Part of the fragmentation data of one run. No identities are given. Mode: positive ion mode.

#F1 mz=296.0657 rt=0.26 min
[
296.0638 ... 999
104.1063 ... 218
148.0088 ... 210
148.0638 ... 178
172.9917 ... 166
185.9583 ... 162
250.2795 ... 162
86.0947 ... 133
222.0300 ... 129
164.0354 ... 125
]

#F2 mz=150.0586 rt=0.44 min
[
150.0563 ... 999
133.0339 ... 559
104.0531 ... 440
130.9640 ... 116
128.0231 ... 107
105.0246 ... 89
89.0547 ... 86
146.9901 ... 82
84.9545 ... 79
102.0584 ... 64
]

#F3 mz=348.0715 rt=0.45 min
[
136.0624 ... 999
137.0460 ... 265
240.9657 ... 215
97.0256 ... 101
252.9951 ... 90
141.0395 ... 87
221.1261 ... 87
294.9567 ... 77
300.9954 ... 74
337.0552 ... 70
]

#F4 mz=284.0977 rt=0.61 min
[
152.0567 ... 999
273.0616 ... 143
153.0576 ... 108
153.0436 ... 92
229.0215 ... 71
213.9185 ... 66
132.0083 ... 56
231.9736 ... 52
123.0422 ... 49
135.0258 ... 47
]

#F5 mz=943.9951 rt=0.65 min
[
943.9905 ... 999
668.8467 ... 123
674.1862 ... 123
493.9687 ... 119
137.0504 ... 111
339.0732 ... 107
687.1765 ... 103
465.5305 ... 99
606.9391 ... 99
404.3995 ... 87
]

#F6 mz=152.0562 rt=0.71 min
[
152.0560 ... 999
128.9806 ... 44
]

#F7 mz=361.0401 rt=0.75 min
[
136.0617 ... 999
361.0370 ... 716
166.0866 ... 169
137.0636 ... 160
97.0272 ... 141
113.0000 ... 123
136.0366 ... 114
267.0616 ... 105
332.0706 ... 100
209.0078 ... 91
]

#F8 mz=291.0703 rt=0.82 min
[
159.0284 ... 999
291.0723 ... 886
116.0728 ... 190
247.1530 ... 154
170.0847 ... 149
201.1550 ... 140
207.0382 ... 131
207.0761 ... 113
136.0467 ... 104
84.0797 ... 95
]

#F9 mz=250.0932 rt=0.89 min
[
136.0638 ... 999
250.0963 ... 585
214.9962 ... 128
232.2876 ... 128
134.9959 ... 124
188.0444 ... 124
137.0435 ... 114
183.0180 ... 105
219.0278 ... 105
190.0482 ... 95
]

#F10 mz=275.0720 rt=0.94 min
[
112.0520 ... 999
97.0266 ... 137
98.0303 ... 117
226.0815 ... 110
113.0572 ... 104
214.9195 ... 95
228.0252 ... 69
173.0763 ... 57
142.0331 ... 53
152.0322 ... 49
]

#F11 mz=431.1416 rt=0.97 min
[
137.0460 ... 999
136.0615 ... 132
138.0465 ... 127
104.8778 ... 72
210.8800 ... 51
112.0493 ... 44
137.0162 ... 41
110.0343 ... 38
381.0663 ... 38
192.9988 ... 37
]

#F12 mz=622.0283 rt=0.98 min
[
622.0293 ... 999
540.0061 ... 133
477.9860 ... 54
558.0089 ... 54
289.9383 ... 49
112.0514 ... 39
247.9346 ... 39
393.9585 ... 37
512.0100 ... 35
265.9498 ... 31
]

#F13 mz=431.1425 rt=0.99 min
[
137.0443 ... 999
431.1392 ... 129
138.0473 ... 116
270.0358 ... 74
136.0625 ... 55
272.1630 ... 50
331.0233 ... 50
325.0478 ... 48
353.1825 ... 46
354.0099 ... 46
]

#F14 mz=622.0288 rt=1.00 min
[
622.0284 ... 999
540.0090 ... 131
245.9359 ... 49
476.0006 ... 48
331.9733 ... 36
268.9931 ... 31
268.9224 ... 31
331.9467 ... 30
393.9749 ... 30
230.1070 ... 28
]

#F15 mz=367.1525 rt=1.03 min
[
367.1530 ... 999
156.0799 ... 349
230.0825 ... 337
247.1128 ... 317
144.0828 ... 262
184.0773 ... 204
152.0585 ... 168
365.1365 ... 157
332.1177 ... 153
137.0487 ... 149
]

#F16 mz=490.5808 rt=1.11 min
[
152.0588 ... 999
136.0616 ... 398
490.5781 ... 227
306.0526 ... 205
162.0681 ... 182
415.0462 ... 143
288.0389 ... 125
386.0199 ... 110
250.0994 ... 77
153.0570 ... 71
]

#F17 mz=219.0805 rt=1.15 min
[
219.0781 ... 999
116.0509 ... 311
202.0525 ... 229
202.1076 ... 158
112.0497 ... 126
90.0538 ... 118
190.9624 ... 99
184.0948 ... 91
191.9877 ... 71
174.9544 ... 69
]

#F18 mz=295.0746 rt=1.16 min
[
152.0582 ... 999
112.0514 ... 708
97.0270 ... 167
153.0567 ... 166
166.0735 ... 103
120.0803 ... 86
115.0408 ... 42
113.0723 ... 39
233.0904 ... 37
95.0240 ... 35
]

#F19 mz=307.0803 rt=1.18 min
[
152.0564 ... 999
136.0617 ... 604
97.0293 ... 183
153.0603 ... 91
135.0299 ... 79
112.0517 ... 72
153.0410 ... 50
268.1043 ... 48
137.0624 ... 44
]

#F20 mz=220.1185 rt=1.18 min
[
220.1150 ... 999
202.1075 ... 318
90.0534 ... 259
184.1001 ... 172
116.0739 ... 108
142.0259 ... 100
185.1079 ... 97
202.0601 ... 95
142.0842 ... 92
132.0436 ... 79
]

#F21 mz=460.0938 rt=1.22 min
[
152.0571 ... 999
136.0623 ... 641
112.0491 ... 101
460.0910 ... 90
180.0817 ... 77
137.0629 ... 49
153.0405 ... 38
173.1339 ... 37
313.1443 ... 36
242.1018 ... 34
]

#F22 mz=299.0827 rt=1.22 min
[
136.0616 ... 999
221.0589 ... 958
299.0836 ... 220
186.0902 ... 140
185.0832 ... 139
97.0267 ... 105
219.0453 ... 95
112.0536 ... 74
204.0342 ... 70
222.0656 ... 67
]

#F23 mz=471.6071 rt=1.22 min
[
136.0615 ... 999
152.0576 ... 995
330.0589 ... 196
153.0630 ... 165
97.0243 ... 137
268.1044 ... 131
396.0857 ... 102
208.0337 ... 81
218.0968 ... 81
248.0724 ... 73
]

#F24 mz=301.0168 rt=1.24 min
[
221.0589 ... 999
301.0189 ... 275
186.0904 ... 274
223.0567 ... 258
185.0823 ... 137
136.0612 ... 107
222.0623 ... 100
204.0318 ... 75
219.0448 ... 59
187.0933 ... 44
]

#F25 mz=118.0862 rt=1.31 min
[
118.0852 ... 999
108.9487 ... 61
]

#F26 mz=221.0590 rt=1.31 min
[
221.0573 ... 999
186.0916 ... 309
216.9907 ... 110
185.0842 ... 98
177.0989 ... 95
167.0228 ... 79
108.0693 ... 76
190.1203 ... 76
165.0536 ... 73
147.0813 ... 64
]

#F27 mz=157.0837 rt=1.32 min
[
157.0840 ... 999
125.0059 ... 107
132.0815 ... 77
106.9912 ... 74
142.0669 ... 41
143.0745 ... 41
]

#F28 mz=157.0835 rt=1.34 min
[
157.0832 ... 999
132.0796 ... 181
112.0493 ... 75
78.9984 ... 66
106.9944 ... 61
128.0503 ... 61
130.0558 ... 59
83.0485 ... 57
114.9713 ... 52
132.0614 ... 45
]

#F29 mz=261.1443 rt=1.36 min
[
132.1032 ... 999
198.1158 ... 622
86.0939 ... 393
130.0481 ... 197
244.1265 ... 197
133.1077 ... 186
213.0786 ... 175
218.9992 ... 153
132.0690 ... 147
201.0261 ... 147
]

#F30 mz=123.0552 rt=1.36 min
[
123.0557 ... 999
122.9520 ... 156
123.1163 ... 93
122.0890 ... 75
123.0342 ... 70
122.0125 ... 64
]

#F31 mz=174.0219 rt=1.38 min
[
174.0237 ... 999
150.0137 ... 372
128.0160 ... 369
132.0132 ... 280
149.9409 ... 198
86.0054 ... 165
152.0618 ... 110
167.0301 ... 104
153.0311 ... 88
149.9772 ... 85
]

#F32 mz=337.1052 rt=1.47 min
[
337.1021 ... 999
261.0190 ... 255
120.0808 ... 206
137.0448 ... 201
312.1891 ... 171
180.0061 ... 162
177.1904 ... 157
243.1082 ... 152
335.1413 ... 147
315.1468 ... 142
]

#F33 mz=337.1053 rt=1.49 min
[
207.0832 ... 999
321.1295 ... 671
323.1058 ... 656
319.1388 ... 562
152.0594 ... 547
148.0589 ... 531
327.8508 ... 500
296.0849 ... 484
322.3239 ... 468
135.0096 ... 453
]

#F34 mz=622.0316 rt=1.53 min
[
622.0334 ... 999
540.0107 ... 73
247.9365 ... 50
130.0940 ... 38
186.9641 ... 35
287.9487 ... 35
415.9843 ... 35
227.0936 ... 34
558.0141 ... 34
541.0130 ... 32
]

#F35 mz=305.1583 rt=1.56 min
[
305.1620 ... 999
121.0630 ... 109
242.0427 ... 102
135.0024 ... 96
148.0775 ... 86
139.9788 ... 80
183.9707 ... 77
249.0908 ... 77
138.0674 ... 73
217.9597 ... 73
]

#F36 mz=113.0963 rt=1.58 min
[
113.0946 ... 999
95.0836 ... 173
90.9461 ... 165
106.9626 ... 100
]

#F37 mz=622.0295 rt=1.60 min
[
622.0298 ... 999
152.0602 ... 124
540.0109 ... 90
267.9436 ... 75
477.9875 ... 65
415.9720 ... 56
493.0085 ... 51
204.9740 ... 50
246.9186 ... 46
268.9832 ... 44
]

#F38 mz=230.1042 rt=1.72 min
[
230.1034 ... 999
170.0798 ... 119
188.0893 ... 109
183.0232 ... 83
205.9765 ... 72
154.9278 ... 65
213.0833 ... 60
216.9771 ... 60
190.9791 ... 54
185.0097 ... 52
]

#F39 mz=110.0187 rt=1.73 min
[
96.0095 ... 999
87.0039 ... 668
105.0145 ... 289
95.0086 ... 229
88.0243 ... 162
108.0164 ... 156
99.0179 ... 126
98.9430 ... 78
]

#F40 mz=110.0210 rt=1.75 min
[
96.0100 ... 999
97.0113 ... 609
87.0035 ... 586
99.0108 ... 379
87.0554 ... 356
100.1251 ... 230
]

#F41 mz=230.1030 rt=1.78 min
[
230.1007 ... 999
172.0032 ... 177
188.0948 ... 168
170.0858 ... 161
209.0203 ... 110
124.0709 ... 97
209.0516 ... 87
175.0735 ... 84
184.0306 ... 84
84.9603 ... 81
]

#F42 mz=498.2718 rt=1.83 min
[
187.1436 ... 999
215.1395 ... 485
129.1023 ... 407
444.4828 ... 279
498.2697 ... 279
216.1472 ... 216
86.0932 ... 213
496.5740 ... 188
418.4797 ... 166
356.6945 ... 147
]

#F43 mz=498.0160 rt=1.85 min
[
187.1425 ... 999
215.1407 ... 384
496.2455 ... 313
188.1461 ... 242
84.0814 ... 192
263.0262 ... 153
369.0605 ... 142
226.1184 ... 132
216.1368 ... 128
487.2133 ... 128
]

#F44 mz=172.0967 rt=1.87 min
[
172.0951 ... 999
126.0893 ... 103
108.0789 ... 97
150.0091 ... 94
130.0096 ... 78
132.0041 ... 74
126.0604 ... 68
130.0890 ... 68
167.9513 ... 68
153.0850 ... 65
]

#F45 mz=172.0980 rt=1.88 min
[
172.0976 ... 999
130.0850 ... 196
126.0929 ... 103
150.0139 ... 94
84.0819 ... 75
131.9357 ... 40
120.9712 ... 34
146.0297 ... 32
90.0517 ... 28
100.9927 ... 28
]

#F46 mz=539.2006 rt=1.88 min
[
377.1437 ... 999
243.0876 ... 476
539.1956 ... 402
378.1508 ... 349
244.0957 ... 226
501.2415 ... 201
536.4874 ... 130
136.0647 ... 123
537.6348 ... 123
240.1368 ... 113
]

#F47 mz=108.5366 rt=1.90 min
[
98.5128 ... 999
96.0093 ... 330
106.5206 ... 159
87.0021 ... 150
90.4476 ... 124
96.5242 ... 103
97.5077 ... 47
]

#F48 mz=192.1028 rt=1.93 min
[
192.1008 ... 999
150.0901 ... 243
134.0591 ... 140
146.0588 ... 112
162.9757 ... 112
123.9662 ... 107
129.0539 ... 107
174.9738 ... 107
133.0623 ... 93
135.0433 ... 89
]

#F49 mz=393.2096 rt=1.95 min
[
393.2093 ... 999
350.0756 ... 37
234.1569 ... 34
110.0709 ... 32
235.0484 ... 32
142.0316 ... 31
222.0040 ... 31
309.0520 ... 31
285.9847 ... 30
279.1302 ... 29
]

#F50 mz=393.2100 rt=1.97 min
[
393.2126 ... 999
299.1555 ... 154
352.8643 ... 143
374.0865 ... 116
385.0860 ... 112
391.2082 ... 112
305.0854 ... 108
239.1100 ... 100
327.9697 ... 100
165.0954 ... 96
]

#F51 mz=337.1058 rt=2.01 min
[
337.1058 ... 999
309.0128 ... 139
120.0861 ... 124
151.0459 ... 118
335.3824 ... 105
116.0697 ... 102
266.9850 ... 102
86.0878 ... 99
310.6615 ... 99
258.9705 ... 80
]

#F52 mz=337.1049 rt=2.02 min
[
337.1075 ... 999
257.0690 ... 111
129.0986 ... 102
321.9090 ... 102
310.9099 ... 87
311.1648 ... 79
257.9953 ... 73
232.9904 ... 67
324.1413 ... 64
211.1134 ... 61
]

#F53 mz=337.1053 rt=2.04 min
[
337.1041 ... 999
240.9851 ... 118
185.9811 ... 105
288.1169 ... 105
291.0941 ... 105
335.2326 ... 105
187.9290 ... 102
291.1386 ... 99
151.0970 ... 96
329.2047 ... 86
]

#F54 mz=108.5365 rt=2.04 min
[
87.0037 ... 999
99.8846 ... 122
96.0092 ... 113
99.0085 ... 104
]

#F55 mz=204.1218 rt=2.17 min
[
158.1147 ... 999
132.1020 ... 320
163.0282 ... 128
186.1065 ... 128
200.9767 ... 103
86.0977 ... 94
156.1415 ... 81
162.0035 ... 81
186.9545 ... 53
158.8625 ... 41
]

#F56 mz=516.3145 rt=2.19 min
[
516.3145 ... 999
417.2512 ... 256
418.2434 ... 84
84.0468 ... 59
86.0940 ... 54
175.1210 ... 51
498.2938 ... 49
157.0992 ... 48
514.0081 ... 45
253.1584 ... 43
]

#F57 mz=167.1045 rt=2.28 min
[
167.1042 ... 999
84.9598 ... 273
143.9951 ... 139
131.0030 ... 108
125.9836 ... 49
162.0037 ... 40
120.9829 ... 38
127.1562 ... 24
]

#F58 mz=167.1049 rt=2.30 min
[
167.1049 ... 999
84.9603 ... 234
143.9983 ... 145
162.0060 ... 129
125.9850 ... 46
161.9274 ... 37
147.0679 ... 35
157.0185 ... 31
143.9622 ... 27
84.8939 ... 17
]

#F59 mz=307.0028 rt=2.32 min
[
307.0053 ... 999
285.0237 ... 80
158.0017 ... 44
305.1243 ... 42
92.0517 ... 39
246.0870 ... 39
156.0127 ... 32
174.0345 ... 32
177.1637 ... 30
267.0591 ... 27
]

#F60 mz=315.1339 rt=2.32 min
[
315.1310 ... 999
305.0126 ... 213
138.0908 ... 189
108.0454 ... 180
132.0124 ... 177
149.0603 ... 156
259.1235 ... 136
170.0760 ... 128
157.0600 ... 124
132.0484 ... 120
]

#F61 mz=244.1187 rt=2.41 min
[
244.1179 ... 999
170.0793 ... 226
156.1045 ... 150
142.0840 ... 146
171.0831 ... 146
145.0502 ... 122
202.1080 ... 120
166.0894 ... 118
84.0425 ... 87
124.0766 ... 65
]

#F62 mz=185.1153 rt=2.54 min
[
185.1158 ... 999
163.1163 ... 251
150.0476 ... 121
163.0612 ... 114
107.0846 ... 110
179.9509 ... 110
125.0601 ... 98
146.9702 ... 94
159.9692 ... 94
145.0990 ... 90
]

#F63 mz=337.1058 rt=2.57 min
[
337.1081 ... 999
308.0065 ... 162
219.0730 ... 125
111.1181 ... 122
335.1317 ... 115
221.0352 ... 106
292.0078 ... 106
244.9611 ... 100
263.0504 ... 100
164.9492 ... 94
]

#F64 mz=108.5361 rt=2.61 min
[
87.0036 ... 999
96.0073 ... 776
97.0289 ... 400
93.0111 ... 376
96.0428 ... 165
]

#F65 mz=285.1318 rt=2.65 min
[
285.1331 ... 999
248.0028 ... 112
238.0626 ... 96
191.1082 ... 85
202.0128 ... 80
120.0263 ... 64
201.1324 ... 64
246.9968 ... 64
261.1005 ... 61
181.9895 ... 58
]

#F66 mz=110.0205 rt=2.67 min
[
87.0048 ... 999
96.0092 ... 412
82.0366 ... 236
88.0250 ... 206
99.0159 ... 201
96.0694 ... 141
]

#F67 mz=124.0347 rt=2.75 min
[
113.9641 ... 999
114.9630 ... 628
99.9482 ... 514
111.9677 ... 485
80.0468 ... 342
]

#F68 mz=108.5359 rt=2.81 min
[
96.0086 ... 999
77.9989 ... 472
87.0044 ... 364
103.0478 ... 203
105.9266 ... 149
]

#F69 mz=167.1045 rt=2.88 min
[
167.1045 ... 999
125.9861 ... 372
84.9584 ... 356
162.0074 ... 353
144.0009 ... 312
102.9667 ... 164
125.0623 ... 123
158.0582 ... 107
164.0014 ... 82
121.0996 ... 63
]

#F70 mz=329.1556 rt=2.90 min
[
329.1594 ... 999
287.0825 ... 96
112.9906 ... 83
317.9463 ... 71
229.0051 ... 65
98.9867 ... 63
246.0444 ... 60
114.0527 ... 58
105.1090 ... 56
246.9925 ... 54
]

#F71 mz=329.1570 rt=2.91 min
[
329.1582 ... 999
306.0026 ... 147
149.0599 ... 125
205.0049 ... 112
214.9253 ... 112
327.2492 ... 112
241.0512 ... 99
133.0628 ... 86
252.9550 ... 83
263.9565 ... 83
]

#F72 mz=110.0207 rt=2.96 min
[
105.0146 ... 999
87.0068 ... 749
96.0095 ... 672
99.0120 ... 547
97.0103 ... 346
86.9408 ... 250
98.0148 ... 250
110.0245 ... 230
]

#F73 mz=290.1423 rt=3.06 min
[
290.1409 ... 999
258.1163 ... 190
265.0053 ... 175
154.1218 ... 167
109.0983 ... 133
219.1414 ... 133
212.0908 ... 122
241.0900 ... 103
271.2409 ... 103
252.9664 ... 95
]

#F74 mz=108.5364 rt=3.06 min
[
87.0051 ... 999
96.0077 ... 688
105.0175 ... 311
]

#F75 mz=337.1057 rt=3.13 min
[
337.1020 ... 999
251.0301 ... 120
168.9575 ... 98
266.9566 ... 92
334.0166 ... 92
226.9410 ... 86
293.0493 ... 76
261.9580 ... 73
301.0977 ... 67
196.0270 ... 63
]

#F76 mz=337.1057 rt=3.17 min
[
337.1085 ... 999
271.0193 ... 225
249.0275 ... 170
164.9263 ... 165
292.8882 ... 165
304.9419 ... 160
253.0563 ... 156
257.0782 ... 137
331.2193 ... 137
198.9260 ... 119
]

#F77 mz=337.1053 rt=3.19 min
[
337.1076 ... 999
128.9848 ... 134
282.1152 ... 117
185.9679 ... 113
302.1046 ... 106
256.0100 ... 103
315.0694 ... 103
109.0991 ... 96
129.0544 ... 93
264.9076 ... 93
]

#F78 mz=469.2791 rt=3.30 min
[
469.2752 ... 999
216.9527 ... 114
382.6524 ... 105
246.0472 ... 96
256.0055 ... 96
257.0096 ... 96
215.9416 ... 93
168.0598 ... 90
409.6791 ... 90
130.0866 ... 87
]

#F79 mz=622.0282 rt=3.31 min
[
622.0284 ... 999
539.9978 ... 105
349.9628 ... 60
558.0013 ... 51
290.9253 ... 50
245.9388 ... 39
287.9417 ... 39
533.7407 ... 38
371.9830 ... 37
620.5121 ... 37
]

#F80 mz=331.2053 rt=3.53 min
[
331.2062 ... 999
314.1772 ... 209
210.1874 ... 183
258.0092 ... 135
268.1717 ... 130
149.0626 ... 119
251.1325 ... 114
201.9885 ... 111
286.1881 ... 111
239.0475 ... 103
]

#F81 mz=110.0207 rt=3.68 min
[
87.0044 ... 999
99.0134 ... 492
96.0124 ... 330
86.0066 ... 284
105.0148 ... 254
110.0215 ... 200
]

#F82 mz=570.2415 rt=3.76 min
[
570.2430 ... 999
506.2278 ... 134
555.2722 ... 110
159.0765 ... 87
526.2933 ... 87
426.8212 ... 84
559.9575 ... 82
501.2768 ... 79
540.2375 ... 79
518.2563 ... 76
]

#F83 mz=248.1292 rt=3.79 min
[
248.1302 ... 999
202.1233 ... 184
160.1116 ... 168
206.1212 ... 80
144.0891 ... 55
120.0788 ... 44
110.0641 ... 40
184.1081 ... 32
166.0120 ... 30
161.1522 ... 28
]

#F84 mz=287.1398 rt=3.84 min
[
287.1373 ... 999
188.0709 ... 869
146.0602 ... 409
158.0847 ... 347
130.0680 ... 199
229.0928 ... 134
189.0765 ... 130
278.9438 ... 117
133.0364 ... 110
167.0301 ... 110
]

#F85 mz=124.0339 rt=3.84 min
[
80.0501 ... 999
90.9465 ... 959
84.9581 ... 759
]

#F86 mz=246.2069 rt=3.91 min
[
246.2085 ... 999
134.0805 ... 348
201.1390 ... 129
194.9501 ... 125
200.0096 ... 117
160.0568 ... 106
147.0776 ... 102
192.9897 ... 91
107.0662 ... 87
188.9699 ... 83
]

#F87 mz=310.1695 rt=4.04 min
[
310.1691 ... 999
138.0216 ... 885
198.0428 ... 569
237.0276 ... 56
271.9863 ... 48
129.9916 ... 46
249.9993 ... 46
159.9690 ... 45
193.9854 ... 45
222.0252 ... 45
]

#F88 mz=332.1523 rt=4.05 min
[
332.1512 ... 999
160.0030 ... 496
149.0596 ... 323
221.0314 ... 236
220.0224 ... 226
248.0074 ... 196
243.9833 ... 137
313.0074 ... 127
328.9595 ... 123
150.0614 ... 113
]

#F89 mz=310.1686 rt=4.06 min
[
310.1699 ... 999
198.0437 ... 645
138.0230 ... 454
120.0113 ... 43
117.0509 ... 36
137.9840 ... 36
193.0375 ... 36
199.0480 ... 35
243.0855 ... 34
261.9969 ... 33
]

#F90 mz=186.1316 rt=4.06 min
[
163.1129 ... 999
186.1310 ... 502
181.1280 ... 488
127.0948 ... 344
145.1035 ... 145
163.9445 ... 131
103.0562 ... 122
153.9590 ... 118
89.0411 ... 113
183.0192 ... 113
]

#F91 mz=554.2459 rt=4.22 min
[
554.2451 ... 999
536.2336 ... 115
500.2107 ... 113
518.2282 ... 101
537.2418 ... 62
501.2230 ... 49
538.2731 ... 42
264.0183 ... 27
519.2264 ... 24
484.2185 ... 21
]

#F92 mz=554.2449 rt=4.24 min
[
554.2474 ... 999
518.2207 ... 189
500.2150 ... 185
536.2401 ... 154
538.2818 ... 109
519.2244 ... 65
456.1114 ... 37
460.1659 ... 37
501.1140 ... 33
503.2178 ... 32
]

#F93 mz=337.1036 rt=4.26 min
[
337.1061 ... 999
267.9928 ... 126
277.0573 ... 123
231.1012 ... 115
257.1525 ... 115
315.8877 ... 115
276.0528 ... 111
167.0211 ... 104
227.1267 ... 104
146.1092 ... 100
]

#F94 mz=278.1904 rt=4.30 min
[
278.1940 ... 999
233.1337 ... 288
191.0842 ... 145
105.0678 ... 144
218.1120 ... 125
91.0558 ... 71
179.0870 ... 63
117.0709 ... 62
159.9111 ... 55
155.0864 ... 53
]

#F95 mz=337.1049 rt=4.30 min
[
337.1042 ... 999
228.9651 ... 128
279.0729 ... 128
290.8080 ... 124
144.9387 ... 120
217.0436 ... 120
335.0823 ... 120
276.1166 ... 116
335.1418 ... 116
247.0328 ... 111
]

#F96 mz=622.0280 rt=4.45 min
[
622.0302 ... 999
477.9847 ... 86
475.9910 ... 75
540.0082 ... 71
245.9413 ... 68
86.0984 ... 52
331.9544 ... 48
287.9505 ... 46
373.9586 ... 46
558.0155 ... 44
]

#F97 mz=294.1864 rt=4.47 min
[
294.1838 ... 999
233.1333 ... 741
234.1354 ... 298
179.0880 ... 258
191.0870 ... 192
217.1030 ... 155
117.0706 ... 152
204.0908 ... 152
218.1082 ... 149
175.9107 ... 127
]

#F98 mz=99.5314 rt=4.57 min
[
77.9990 ... 999
97.0263 ... 531
88.0232 ... 421
]

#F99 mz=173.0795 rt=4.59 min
[
150.0155 ... 999
173.0792 ... 370
149.9373 ... 305
167.9466 ... 151
122.0024 ... 109
164.9967 ... 106
161.0061 ... 100
93.0205 ... 96
133.9274 ... 96
162.0078 ... 93
]

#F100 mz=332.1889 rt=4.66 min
[
332.1897 ... 999
149.0576 ... 183
195.0860 ... 129
154.1204 ... 108
212.1109 ... 106
253.9835 ... 91
167.0214 ... 87
177.0778 ... 84
133.0193 ... 82
265.1211 ... 80
]

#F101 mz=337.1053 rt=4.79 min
[
337.1075 ... 999
314.0218 ... 192
254.0146 ... 123
331.1253 ... 119
285.0648 ... 116
194.9641 ... 112
253.0787 ... 109
299.9625 ... 105
309.0604 ... 94
320.8721 ... 94
]

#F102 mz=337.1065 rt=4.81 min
[
337.1035 ... 999
203.1139 ... 230
252.0154 ... 192
288.7447 ... 160
89.0576 ... 150
311.0857 ... 136
213.0904 ... 127
243.0148 ... 122
292.9795 ... 122
108.0453 ... 117
]

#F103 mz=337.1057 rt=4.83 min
[
337.1035 ... 999
263.9721 ... 144
183.0918 ... 139
240.0081 ... 116
154.9855 ... 107
161.1245 ... 107
289.0724 ... 102
248.8790 ... 98
302.1198 ... 98
263.2735 ... 93
]

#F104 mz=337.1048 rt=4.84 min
[
337.1045 ... 999
263.0106 ... 105
292.9753 ... 59
217.9061 ... 54
335.1321 ... 54
213.0439 ... 52
274.0683 ... 52
254.2338 ... 51
304.0833 ... 44
282.8842 ... 42
]

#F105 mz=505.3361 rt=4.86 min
[
505.3331 ... 999
119.0868 ... 66
351.0527 ... 64
414.9395 ... 64
476.4477 ... 64
487.3633 ... 58
308.9759 ... 57
329.9968 ... 55
350.9451 ... 53
353.9829 ... 53
]

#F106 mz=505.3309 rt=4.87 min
[
505.3321 ... 999
471.0147 ... 69
294.2290 ... 67
416.8838 ... 59
371.1891 ... 57
222.9253 ... 55
229.9945 ... 55
337.2071 ... 51
382.9863 ... 51
351.0631 ... 49
]

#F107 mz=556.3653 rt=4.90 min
[
556.3682 ... 999
381.3134 ... 283
363.3133 ... 220
538.3491 ... 148
307.2394 ... 146
159.1177 ... 142
484.3263 ... 134
281.2264 ... 131
502.3383 ... 127
271.2056 ... 85
]

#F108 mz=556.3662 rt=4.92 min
[
556.3611 ... 999
553.2874 ... 280
363.3109 ... 215
554.2894 ... 167
201.1647 ... 157
484.3386 ... 154
502.3562 ... 151
381.3148 ... 148
253.1951 ... 138
475.0264 ... 129
]

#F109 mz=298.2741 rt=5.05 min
[
298.2725 ... 999
172.1312 ... 195
154.1257 ... 129
142.1627 ... 126
266.9358 ... 116
139.8154 ... 111
263.2303 ... 99
146.9878 ... 96
266.2619 ... 94
173.1361 ... 91
]

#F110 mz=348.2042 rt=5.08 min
[
113.0608 ... 999
151.0932 ... 133
346.3117 ... 110
348.2018 ... 103
266.2445 ... 93
296.0089 ... 88
273.9393 ... 85
276.9893 ... 80
114.0676 ... 78
214.0047 ... 70
]

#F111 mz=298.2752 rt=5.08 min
[
298.2789 ... 999
142.1612 ... 182
280.2956 ... 158
96.0932 ... 146
234.9345 ... 146
281.2703 ... 142
154.1261 ... 129
256.2701 ... 121
161.1320 ... 113
280.2676 ... 109
]

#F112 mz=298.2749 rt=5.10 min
[
298.2779 ... 999
142.1558 ... 248
154.1230 ... 153
294.0304 ... 150
172.1364 ... 127
280.2566 ... 124
97.0722 ... 118
143.9821 ... 105
228.8727 ... 102
260.8496 ... 99
]

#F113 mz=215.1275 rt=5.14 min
[
105.0552 ... 999
174.9635 ... 173
202.1249 ... 138
133.9342 ... 104
134.9419 ... 89
191.0028 ... 89
165.0104 ... 81
167.9520 ... 81
148.9371 ... 78
191.9260 ... 66
]

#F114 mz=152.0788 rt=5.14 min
[
129.0620 ... 999
108.0400 ... 654
143.0742 ... 380
121.0554 ... 357
138.0686 ... 321
139.9995 ... 262
107.0846 ... 226
]

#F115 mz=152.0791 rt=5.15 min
[
129.0638 ... 999
138.0700 ... 898
138.0251 ... 506
149.0556 ... 493
101.0074 ... 468
125.0310 ... 468
87.0226 ... 430
141.9916 ... 392
123.0506 ... 341
141.0727 ... 291
]

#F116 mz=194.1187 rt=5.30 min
[
194.1188 ... 999
192.0136 ... 148
111.9929 ... 143
153.9888 ... 139
89.0593 ... 110
135.0405 ... 110
149.0115 ... 101
184.0244 ... 97
166.0195 ... 93
170.9068 ... 84
]

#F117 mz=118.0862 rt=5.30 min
[
118.0857 ... 999
115.0090 ... 108
]

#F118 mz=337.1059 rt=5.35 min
[
337.1069 ... 999
242.0150 ... 133
277.0606 ... 122
295.9745 ... 103
311.9739 ... 103
140.0688 ... 99
279.9434 ... 95
313.2141 ... 87
237.0603 ... 84
335.2130 ... 84
]

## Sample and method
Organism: Mus musculus
MS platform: maXis
Study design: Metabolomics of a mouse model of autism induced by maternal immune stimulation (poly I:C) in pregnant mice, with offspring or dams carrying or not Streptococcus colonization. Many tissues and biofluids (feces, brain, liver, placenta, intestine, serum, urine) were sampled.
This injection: material: fetal intestine; treatment: saline, Streptococcus
Data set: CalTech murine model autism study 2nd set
